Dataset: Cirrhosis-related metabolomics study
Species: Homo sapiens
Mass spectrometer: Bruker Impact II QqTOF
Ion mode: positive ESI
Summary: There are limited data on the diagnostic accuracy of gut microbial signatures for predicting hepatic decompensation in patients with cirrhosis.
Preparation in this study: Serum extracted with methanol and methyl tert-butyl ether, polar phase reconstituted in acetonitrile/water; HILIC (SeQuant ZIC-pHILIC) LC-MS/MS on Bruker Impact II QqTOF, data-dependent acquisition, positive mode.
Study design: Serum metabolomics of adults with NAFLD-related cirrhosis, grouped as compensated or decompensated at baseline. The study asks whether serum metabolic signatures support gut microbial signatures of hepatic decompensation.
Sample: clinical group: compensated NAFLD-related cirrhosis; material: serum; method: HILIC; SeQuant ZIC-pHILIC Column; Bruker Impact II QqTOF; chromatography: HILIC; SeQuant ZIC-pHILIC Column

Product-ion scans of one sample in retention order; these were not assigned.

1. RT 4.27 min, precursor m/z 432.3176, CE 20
strong (>30%): 119.0848 299.1400 414.3015
medium (5-30%): 133.0851 135.0782 415.2085 415.3064

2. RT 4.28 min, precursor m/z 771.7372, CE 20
strong (>30%): 89.0600 103.0762 133.0853 147.1001
medium (5-30%): 73.0646 87.0439 87.0808 101.0596 101.0965 115.1125 117.0901 129.0893 131.1059 159.1361 177.1106 191.1263 205.1427 249.1682 278.7077

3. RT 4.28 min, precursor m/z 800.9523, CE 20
strong (>30%): 89.0602 103.0755 133.0840 147.0999 191.1259
medium (5-30%): 73.0643 87.0809 101.0598 101.0970 115.1110 117.0898 131.1060 145.1198 159.1362 177.1104 235.1530 299.1397 585.2737

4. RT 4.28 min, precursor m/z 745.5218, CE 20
strong (>30%): 89.0597 103.0763 133.0844
medium (5-30%): 87.0449 87.0804 99.0799 101.0603 101.0962 117.0907 131.1046 145.1203 147.0999 159.1359 161.1161 177.1100 191.1255 235.1529 249.1712 301.1205

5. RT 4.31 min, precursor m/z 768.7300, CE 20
strong (>30%): 89.0600 103.0758 133.0843 147.0991 191.1257
medium (5-30%): 73.0650 87.0441 87.0796 101.0598 101.0962 115.1118 129.0897 131.1050 145.1194 159.1353 161.1159 177.1101 205.1425

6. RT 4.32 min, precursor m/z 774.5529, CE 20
strong (>30%): 89.0597 103.0755 133.0845 147.0994 191.1254
medium (5-30%): 73.0649 87.0443 87.0810 99.0815 101.0606 101.0964 117.0894 129.0899 131.1062 145.1207 159.1356 161.1157 177.1111 205.1410 771.7424 774.5460

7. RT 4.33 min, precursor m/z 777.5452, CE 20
strong (>30%): 87.0799 89.0596 103.0761 133.0844 147.1001 191.1251
medium (5-30%): 87.0434 101.0601 101.0966 115.1109 117.0895 129.0895 145.1203 161.1162 177.1095 184.0718 189.1478 205.1398 450.3232 777.5453

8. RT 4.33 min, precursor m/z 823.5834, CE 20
strong (>30%): 89.0602 101.0964 103.0757 117.0902 133.0847 145.1216 147.1004 159.1361 177.1109 191.1270
medium (5-30%): 73.0282 73.0648 87.0439 87.0805 101.0600 115.1116 129.0889 131.1052 235.1537 821.5748

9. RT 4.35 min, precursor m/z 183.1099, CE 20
strong (>30%): 96.0444 124.0750 148.0367 166.0471

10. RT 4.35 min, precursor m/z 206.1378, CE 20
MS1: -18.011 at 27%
strong (>30%): 76.0756

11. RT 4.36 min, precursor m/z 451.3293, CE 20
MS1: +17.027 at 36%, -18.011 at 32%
strong (>30%): 414.3018
medium (5-30%): 76.0398 158.0794 339.2701 415.3047 432.3118 433.3152
weak (<5%): 321.2587 340.2752 416.3101

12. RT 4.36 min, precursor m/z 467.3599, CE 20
strong (>30%): 414.3011 415.3048 432.3123 450.3226
medium (5-30%): 158.0787 321.2572 339.2692 416.3056 433.3169 451.3259
weak (<5%): 76.0399

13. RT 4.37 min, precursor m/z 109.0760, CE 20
strong (>30%): 82.0651

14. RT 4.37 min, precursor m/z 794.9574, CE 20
strong (>30%): 89.0600 103.0760 133.0841 147.0992
medium (5-30%): 73.0658 87.0431 87.0809 101.0599 101.0966 115.1111 117.0906 129.0902 131.1039 145.1210 159.1362 177.1105 191.1258 585.2655 792.5479 794.9586

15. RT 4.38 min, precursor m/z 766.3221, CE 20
strong (>30%): 89.0595 103.0757 133.0846 147.1000
medium (5-30%): 73.0275 73.0655 87.0441 87.0804 101.0599 101.0965 115.1109 117.0905 129.0887 131.1044 145.1199 159.1376 177.1105 191.1256 205.1420 249.1706

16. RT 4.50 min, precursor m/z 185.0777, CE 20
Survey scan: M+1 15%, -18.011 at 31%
strong (>30%): 166.0485

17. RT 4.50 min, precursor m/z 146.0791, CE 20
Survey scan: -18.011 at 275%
strong (>30%): 84.0805 86.0605

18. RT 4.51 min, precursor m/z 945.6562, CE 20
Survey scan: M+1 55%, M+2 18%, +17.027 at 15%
strong (>30%): 496.3405 497.3434
medium (5-30%): 498.3449

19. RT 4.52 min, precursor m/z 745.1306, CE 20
strong (>30%): 89.0597 103.0759 133.0855
medium (5-30%): 87.0442 87.0809 101.0606 115.1104 147.0998 177.1100 191.1243

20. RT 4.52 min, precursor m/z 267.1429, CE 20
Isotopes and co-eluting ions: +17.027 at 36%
strong (>30%): 103.0392

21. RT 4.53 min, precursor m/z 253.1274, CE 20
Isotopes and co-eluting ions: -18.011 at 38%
strong (>30%): 85.0289 103.0396 131.0327

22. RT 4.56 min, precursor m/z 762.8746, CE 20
strong (>30%): 89.0604 103.0758 133.0845 147.1007 760.5848
medium (5-30%): 87.0804 101.0967 115.1119 159.1358 184.0704 191.1256

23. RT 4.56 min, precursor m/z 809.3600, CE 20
strong (>30%): 87.0804 89.0597 103.0762 133.0845 177.1108 184.0716 496.3435
medium (5-30%): 73.0654 101.0610 101.0961 147.1001 191.1250 205.1415 806.5648 807.5701

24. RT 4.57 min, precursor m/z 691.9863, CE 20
strong (>30%): 89.0597 103.0764 133.0848 191.1245
medium (5-30%): 147.1003 177.1105

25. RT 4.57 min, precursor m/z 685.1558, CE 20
strong (>30%): 89.0600 103.0758 133.0843 147.0997
medium (5-30%): 101.0958

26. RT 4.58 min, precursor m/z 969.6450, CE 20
strong (>30%): 496.3413 520.3398 521.3434 522.3549 524.3696
medium (5-30%): 89.0602 497.3424 523.3586 525.3786

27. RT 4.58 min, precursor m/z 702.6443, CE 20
strong (>30%): 89.0602 103.0757 133.0845 184.0719
medium (5-30%): 87.0443 101.0600 147.1005 177.1081 191.1264

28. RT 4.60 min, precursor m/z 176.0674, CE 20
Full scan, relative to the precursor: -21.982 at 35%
strong (>30%): 130.0646

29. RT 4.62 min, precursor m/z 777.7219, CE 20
strong (>30%): 89.0600 101.0599 103.0764 133.0848 147.1004 191.1262
medium (5-30%): 87.0802 101.0959 129.0904 145.1202 159.1358 496.3411

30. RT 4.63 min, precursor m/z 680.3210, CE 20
strong (>30%): 89.0600 103.0765 133.0849 147.0984 663.4589 664.4594
medium (5-30%): 177.1100

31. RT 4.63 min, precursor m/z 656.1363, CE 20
strong (>30%): 89.0607 133.0844

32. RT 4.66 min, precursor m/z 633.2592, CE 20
strong (>30%): 633.2589
medium (5-30%): 89.0598 299.1401

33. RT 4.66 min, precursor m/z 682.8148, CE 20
strong (>30%): 89.0601 103.0757 133.0845 147.1001 663.4562 664.4572
medium (5-30%): 87.0813

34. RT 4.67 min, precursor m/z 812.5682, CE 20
strong (>30%): 87.0813 89.0598 103.0757 133.0844 147.1000 153.0646 177.1109 496.3386
medium (5-30%): 184.0712 191.1268

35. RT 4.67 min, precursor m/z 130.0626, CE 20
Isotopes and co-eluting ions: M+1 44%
strong (>30%): 86.0959 130.0636

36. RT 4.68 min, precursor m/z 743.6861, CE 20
strong (>30%): 89.0599 103.0757 133.0840 147.1007 177.1102 191.1271
medium (5-30%): 87.0438 101.0974 117.0909 145.1200 235.1527

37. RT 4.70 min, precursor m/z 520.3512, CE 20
strong (>30%): 104.1075 184.0716
weak (<5%): 185.0745

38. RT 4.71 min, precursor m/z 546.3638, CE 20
strong (>30%): 104.1077 184.0712 544.3400
medium (5-30%): 414.3020
weak (<5%): 526.3336

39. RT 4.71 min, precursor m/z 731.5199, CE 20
strong (>30%): 89.0602 133.0849
medium (5-30%): 87.0808 103.0758 147.1000 159.1371 177.1106

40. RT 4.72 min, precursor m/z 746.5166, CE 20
strong (>30%): 89.0600 103.0762 133.0845 147.1000 177.1105
medium (5-30%): 87.0808 101.0962 191.1259

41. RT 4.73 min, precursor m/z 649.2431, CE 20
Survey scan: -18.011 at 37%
strong (>30%): 89.0603 299.1414 649.2504

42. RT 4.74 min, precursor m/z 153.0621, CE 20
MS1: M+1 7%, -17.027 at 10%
strong (>30%): 136.0377 153.0638
medium (5-30%): 80.0496 82.0651 92.0499 100.0761 108.0446 109.0765 110.0601 126.0541 128.0699

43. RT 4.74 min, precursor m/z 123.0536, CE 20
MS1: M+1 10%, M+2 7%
strong (>30%): 80.0495 123.0546

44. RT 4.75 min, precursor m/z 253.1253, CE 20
strong (>30%): 85.0281 131.0333

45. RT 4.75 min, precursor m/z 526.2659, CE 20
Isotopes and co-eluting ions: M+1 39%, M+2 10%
strong (>30%): 104.1077 184.0717 524.3719
medium (5-30%): 287.2006 463.2333 464.2365 523.3602
weak (<5%): 105.1113 506.3605

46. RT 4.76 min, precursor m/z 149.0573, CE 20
strong (>30%): 86.0602

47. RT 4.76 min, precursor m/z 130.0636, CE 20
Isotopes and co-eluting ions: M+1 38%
strong (>30%): 86.0961 130.0639

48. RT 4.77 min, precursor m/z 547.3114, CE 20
strong (>30%): 104.1077 184.0717 544.3413 545.3428
medium (5-30%): 86.0968 105.1113 185.0744 412.2868 414.3012 415.3054 432.3143 527.3342

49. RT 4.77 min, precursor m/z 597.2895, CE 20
strong (>30%): 299.1393 337.2734 339.2882 464.2849 465.2858 482.2924 597.2866
medium (5-30%): 341.3044 517.3279

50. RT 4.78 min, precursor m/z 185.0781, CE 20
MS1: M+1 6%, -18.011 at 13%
strong (>30%): 79.0545 85.0291 93.0702 107.0502 121.0638 149.0583
medium (5-30%): 139.0740

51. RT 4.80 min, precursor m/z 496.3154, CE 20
strong (>30%): 104.1076 184.0717
medium (5-30%): 185.0752 478.3302
weak (<5%): 86.0967 494.3243

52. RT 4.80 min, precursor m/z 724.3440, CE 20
strong (>30%): 89.0599 103.0754 133.0839 147.0995 191.1252
medium (5-30%): 101.0967 177.1111

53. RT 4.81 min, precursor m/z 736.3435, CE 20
strong (>30%): 89.0599 103.0758 133.0851 147.1001
medium (5-30%): 73.0286 87.0803 101.0968 191.1275

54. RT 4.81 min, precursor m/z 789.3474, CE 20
strong (>30%): 89.0602 103.0761 133.0849 191.1261
medium (5-30%): 87.0802 101.0596 101.0964 129.0902 131.1059 147.0998 177.1112 184.0704 786.5997

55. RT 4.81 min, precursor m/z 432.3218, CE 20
strong (>30%): 119.0850 135.0789 414.3008
medium (5-30%): 339.2661 415.2132 415.3042

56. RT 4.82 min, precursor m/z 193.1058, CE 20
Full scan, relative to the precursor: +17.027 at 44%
strong (>30%): 130.0638

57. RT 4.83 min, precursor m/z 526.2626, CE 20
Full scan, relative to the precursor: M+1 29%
strong (>30%): 104.1076 184.0714 463.2322 524.3705
medium (5-30%): 287.2002 464.2374 523.3591 526.2655
weak (<5%): 185.0756 506.3622

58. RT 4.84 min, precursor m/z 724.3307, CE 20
strong (>30%): 89.0600 103.0760 133.0847 147.1006
medium (5-30%): 87.0807 101.0610 101.0963 177.1103 191.1272 249.1711

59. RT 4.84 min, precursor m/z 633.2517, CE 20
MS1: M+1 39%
strong (>30%): 633.2565
medium (5-30%): 299.1400

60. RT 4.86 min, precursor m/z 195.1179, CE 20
strong (>30%): 130.0639

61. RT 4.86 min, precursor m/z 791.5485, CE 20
strong (>30%): 89.0602 103.0757 133.0850 147.0994 496.3423
medium (5-30%): 87.0808 117.0893 159.1346 177.1110 191.1255

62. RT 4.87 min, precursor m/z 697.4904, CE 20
strong (>30%): 89.0602 103.0762 133.0851
medium (5-30%): 147.1003 177.1114 191.1255

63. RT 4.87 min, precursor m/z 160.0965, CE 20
strong (>30%): 100.0761
